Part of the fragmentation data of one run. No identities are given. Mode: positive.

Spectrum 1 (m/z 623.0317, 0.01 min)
393.9617   23
413.9695   14
415.9647   13
455.9828   17
475.9889   20
477.9831   33
540.0031   88
541.0067   10
558.0139   30
623.0320   100

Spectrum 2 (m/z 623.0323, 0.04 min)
393.9634   18
413.9693   13
415.9649   14
455.9824   18
475.9878   23
477.9843   37
540.0031   100
541.0084   12
558.0142   32
623.0312   97

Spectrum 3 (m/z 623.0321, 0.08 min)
331.9410   12
393.9610   23
413.9700   13
455.9823   18
475.9888   20
477.9836   39
540.0033   100
541.0085   13
558.0143   33
623.0317   98

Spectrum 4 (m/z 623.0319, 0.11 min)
393.9616   20
413.9693   14
415.9647   13
455.9809   20
475.9887   20
477.9846   34
540.0031   96
541.0056   14
558.0146   32
623.0317   100

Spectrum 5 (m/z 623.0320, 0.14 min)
331.9420   11
393.9621   18
413.9701   13
415.9652   13
455.9823   16
475.9872   20
477.9844   31
540.0034   82
558.0148   27
623.0314   100

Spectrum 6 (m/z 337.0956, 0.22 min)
162.9671   13
163.9680   7
182.9368   6
190.9658   26
191.9674   10
192.9664   7
200.9497   7
218.9635   100
219.9656   23
220.9618   19

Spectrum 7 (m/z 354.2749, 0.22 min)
188.9884   16
190.9660   28
200.9522   17
214.9690   14
218.9644   100
219.9644   26
220.9622   19
232.9809   70
233.9816   33
234.9793   20

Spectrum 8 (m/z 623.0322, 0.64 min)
393.9627   18
413.9698   12
415.9641   11
455.9812   19
475.9894   19
477.9846   33
540.0029   88
541.0054   11
558.0153   28
623.0316   100

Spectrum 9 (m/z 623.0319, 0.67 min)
331.9418   13
393.9619   21
413.9699   16
415.9670   15
455.9814   18
475.9878   22
477.9841   38
540.0038   89
558.0146   31
623.0317   100

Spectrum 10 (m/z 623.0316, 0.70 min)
331.9417   11
393.9614   22
413.9692   13
415.9648   13
455.9816   18
475.9890   23
477.9836   37
540.0029   92
558.0149   33
623.0310   100

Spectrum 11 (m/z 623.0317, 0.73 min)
393.9617   22
413.9665   13
415.9635   14
455.9810   18
475.9877   21
477.9840   39
540.0031   94
541.0058   13
558.0141   36
623.0311   100

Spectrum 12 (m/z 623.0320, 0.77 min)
393.9622   21
413.9701   13
415.9642   12
455.9823   18
475.9880   20
477.9836   37
540.0040   94
541.0065   12
558.0147   31
623.0325   100

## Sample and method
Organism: Pseudo-nitzschia multistriata
Acquired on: impact HD
Run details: material: cells (endometabolome)
Data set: Pseudo-nitzschia multistriata
Tags: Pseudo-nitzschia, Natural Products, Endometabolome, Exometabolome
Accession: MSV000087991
